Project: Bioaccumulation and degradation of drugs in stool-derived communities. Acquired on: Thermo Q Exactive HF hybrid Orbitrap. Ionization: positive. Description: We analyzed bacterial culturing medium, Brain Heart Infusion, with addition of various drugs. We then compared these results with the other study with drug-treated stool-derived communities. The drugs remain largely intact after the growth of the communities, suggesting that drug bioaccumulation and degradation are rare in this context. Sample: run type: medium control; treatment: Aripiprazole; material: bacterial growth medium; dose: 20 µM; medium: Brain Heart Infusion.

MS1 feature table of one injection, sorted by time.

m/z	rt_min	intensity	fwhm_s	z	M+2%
143.1054	2.92	3.6e6	2	-	-
262.1035	2.92	2.8e6	2	-	-
161.1285	2.92	2.4e6	2	-	-
136.5896	2.92	2.3e6	2	-	-
646.3230	2.92	1.7e6	2	3	-
274.1034	2.92	1.6e6	3	-	-
231.0977	2.92	1.6e6	4	-	-
381.7109	2.92	1.4e6	2	2	-
238.0921	2.92	1.3e6	2	-	-
309.1294	2.92	1.1e6	2	-	-
253.0854	2.92	1.1e6	2	-	-
313.1748	2.92	1.0e6	2	-	-
249.1453	2.92	9.7e5	2	-	-
344.2004	2.92	8.9e5	2	-	-
378.1509	2.92	7.8e5	2	-	-
324.1841	2.92	5.6e5	2	-	-
171.1128	2.92	5.2e5	2	-	-
353.1557	2.92	5.1e5	2	-	-
414.1272	2.92	4.9e5	2	-	-
633.3454	2.92	4.6e5	2	-	-
279.1978	2.92	4.6e5	2	-	-
381.1507	2.92	3.9e5	2	-	-
762.4147	2.92	3.4e5	2	-	-
349.1717	2.92	3.4e5	2	-	-
285.2034	2.93	2.4e6	2	-	-
361.2081	2.93	9.1e5	5	-	-
435.1725	2.93	8.0e5	2	-	-
436.2407	2.93	6.8e5	2	-	-
389.1666	2.93	6.4e5	3	-	-
446.7353	2.93	5.2e5	3	-	-
342.1773	2.93	5.1e5	4	-	-
195.1232	2.93	3.9e5	2	-	-
272.1717	2.94	3.8e6	4	1	-
157.0744	2.94	3.7e6	2	-	-
364.0654	2.94	3.6e6	2	-	-
234.1084	2.94	3.2e6	4	1	-
476.1991	2.94	3.0e6	2	1	-
446.2606	2.94	3.0e6	2	1	-
361.2197	2.94	1.4e6	2	-	-
589.3096	2.94	1.1e6	3	2	-
221.0769	2.94	1.1e6	2	-	-
695.6745	2.94	9.6e5	4	-	-
95.0606	2.94	9.5e5	2	-	-
93.0451	2.94	9.3e5	2	-	-
251.1917	2.94	9.3e5	2	-	-
404.2504	2.94	8.7e5	5	-	-
83.0608	2.94	7.9e5	2	-	-
290.2075	2.94	7.7e5	4	-	-
152.0567	2.94	7.6e5	2	-	-
440.2380	2.94	6.7e5	2	-	-
265.2388	2.94	5.7e5	5	-	-
675.2837	2.94	1.8e6	2	-	-
260.1720	2.94	1.5e6	2	-	-
193.0819	2.94	1.2e6	2	-	-
261.1194	2.94	1.2e6	2	-	-
315.2027	2.94	1.0e6	3	-	-
427.2305	2.94	5.8e5	4	-	-
158.0925	2.95	3.1e6	2	-	-
257.1972	2.95	1.9e6	3	-	-
400.2307	2.95	1.3e6	3	-	-
252.1344	2.95	1.2e6	2	-	-
414.2463	2.95	9.9e5	2	-	-
696.3389	2.95	9.6e5	3	-	-
408.2343	2.95	7.3e5	6	-	-
258.1871	2.95	6.9e5	4	-	-
574.8058	2.95	6.6e5	2	-	-
87.0799	2.95	3.6e5	2	-	-
249.1578	2.95	3.4e5	2	-	-
457.2769	2.96	2.5e6	2	-	-
675.3306	2.96	1.5e6	3	-	-
336.1400	2.96	1.4e6	3	-	-
174.4717	2.96	1.1e6	2	-	-
322.7082	2.96	9.3e5	3	-	-
181.1566	2.96	8.6e5	2	-	-
723.3501	2.96	6.8e5	3	-	-
114.1028	2.96	6.8e5	2	-	-
388.2303	2.96	5.9e5	5	-	-
398.2404	2.96	4.8e5	2	-	-
263.0875	2.96	2.5e6	2	-	-
293.2184	2.96	2.3e6	2	-	-
147.6139	2.96	1.5e6	2	-	-
112.0758	2.96	1.4e6	2	-	-
146.6140	2.96	1.4e6	2	-	-
174.1349	2.96	1.3e6	2	-	-
102.0916	2.96	1.2e6	2	-	-
92.1313	2.96	9.4e5	2	-	-
734.8716	2.96	8.2e5	2	2	-
438.7361	2.96	8.1e5	3	-	-
384.1877	2.96	6.8e5	2	-	-
335.1562	2.96	6.6e5	2	-	-
241.1295	2.96	6.0e5	2	-	-
108.0559	2.96	5.7e5	3	-	-
572.3406	2.96	5.1e5	2	-	-
220.0929	2.96	5.0e5	2	-	-
98.0604	2.96	4.4e5	4	-	-
257.2336	2.97	3.9e6	2	1	-
138.1365	2.97	3.5e6	2	-	-
490.2144	2.97	3.3e6	2	1	-
372.2241	2.97	2.8e6	2	-	-
577.2469	2.97	2.3e6	2	1	-
317.1932	2.97	1.9e6	3	-	-
360.2242	2.97	1.6e6	4	-	-
101.1076	2.97	1.4e6	2	-	-
582.3022	2.97	1.3e6	3	2	-
669.3518	2.97	1.1e6	2	2	-
191.0663	2.97	1.0e6	3	-	-
112.0872	2.97	1.0e6	4	-	-
611.3038	2.97	9.3e5	2	-	-
131.0835	2.97	8.8e5	2	-	-
476.2717	2.97	8.7e5	6	-	-
315.7126	2.97	6.8e5	3	-	-
431.2614	2.97	6.8e5	4	-	-
475.2877	2.97	5.2e5	7	-	-
85.0765	2.97	4.5e5	2	-	-
517.2740	2.97	4.4e5	5	-	-
111.0919	2.97	4.1e5	2	-	-
430.2411	2.98	3.9e6	2	-	-
396.2369	2.98	3.5e6	2	2	-
247.6580	2.98	3.4e6	2	-	-
494.3086	2.98	3.1e6	2	1	-
70.0657	2.98	1.5e6	4	-	-
301.1870	2.98	8.5e5	2	-	-
477.7513	2.98	8.5e5	2	-	-
416.2501	2.98	6.0e5	2	-	-
207.6267	2.98	6.0e5	4	-	-
120.6073	2.98	5.8e5	2	-	-
609.2994	2.98	5.6e5	2	-	-
458.2793	2.98	5.1e5	3	-	-
213.1345	2.98	4.2e5	3	-	-
71.3126	2.98	3.7e5	2	-	-
289.1871	2.98	2.9e6	3	-	-
391.2010	2.98	2.0e6	2	-	-
313.1868	2.98	1.3e6	2	-	-
231.6227	2.98	1.1e6	2	-	-
657.3284	2.98	1.1e6	3	2	-
533.2750	2.98	1.0e6	2	-	-
347.2040	2.98	9.8e5	3	-	-
257.1791	2.98	8.6e5	3	-	-
390.2348	2.98	7.5e5	2	-	-
228.1173	2.98	7.1e5	2	-	-
61.5386	2.98	4.3e5	2	-	-
64.0337	2.98	4.2e5	2	-	-
321.1405	2.99	3.3e6	2	-	-
391.1459	2.99	2.3e6	2	-	-
257.1244	2.99	2.1e6	4	-	-
285.1194	2.99	1.5e6	3	-	-
558.3245	2.99	1.2e6	3	-	-
447.2566	2.99	9.4e5	4	-	-
249.0718	2.99	7.5e5	2	-	-
219.1472	2.99	7.0e5	2	-	-
439.5895	2.99	5.7e5	2	-	-
64.0327	2.99	5.3e5	2	-	-
331.1975	2.99	4.7e5	2	-	-
358.2087	2.99	3.8e5	3	-	-
213.0983	3.00	2.8e6	4	-	-
319.1977	3.00	2.3e6	3	-	-
262.1034	3.00	1.7e6	3	-	-
219.1339	3.00	1.6e6	2	-	-
375.1989	3.00	1.5e6	2	-	-
416.2258	3.00	1.3e6	2	-	-
522.7648	3.00	1.3e6	2	2	-
314.1460	3.00	9.8e5	2	-	-
695.3419	3.00	9.5e5	2	-	-
534.2522	3.00	8.5e5	2	-	-
267.1564	3.00	7.3e5	2	-	-
353.1751	3.00	5.4e5	2	-	-
458.2357	3.00	4.8e5	2	-	-
258.1744	3.00	4.3e5	2	-	-
474.2563	3.00	3.8e5	2	-	-
457.7746	3.00	3.4e5	3	-	-
318.1773	3.00	3.4e5	2	-	-
347.1928	3.00	3.6e6	3	-	-
319.1613	3.00	2.0e6	3	-	-
318.1297	3.00	2.0e6	3	-	-
251.1666	3.00	1.9e6	3	-	-
388.2919	3.00	1.7e6	4	1	-
222.6557	3.00	1.6e6	5	-	-
416.2982	3.00	1.3e6	4	-	-
473.2726	3.00	1.1e6	3	-	-
221.0768	3.00	1.0e6	2	-	-
662.3180	3.00	9.5e5	2	2	-
489.2665	3.00	9.2e5	3	-	-
578.7964	3.00	8.2e5	3	2	-
226.0822	3.00	8.1e5	3	-	-
233.1246	3.00	7.3e5	4	-	-
322.1543	3.00	7.0e5	2	-	-
418.2292	3.00	5.3e5	2	-	-
291.1742	3.00	4.6e5	2	-	-
225.6448	3.00	4.6e5	3	-	-
287.1484	3.00	4.3e5	2	-	-
406.2183	3.00	3.5e5	3	-	-
270.1198	3.01	3.3e6	2	1	-
208.6527	3.01	3.1e6	4	2	-
266.1788	3.01	2.8e6	3	-	-
333.1883	3.01	2.1e6	3	-	-
194.6496	3.01	1.4e6	4	-	-
294.1482	3.01	1.3e6	3	-	-
523.7529	3.01	1.0e6	3	2	-
230.1682	3.01	9.8e5	2	-	-
374.2150	3.01	7.8e5	3	-	-
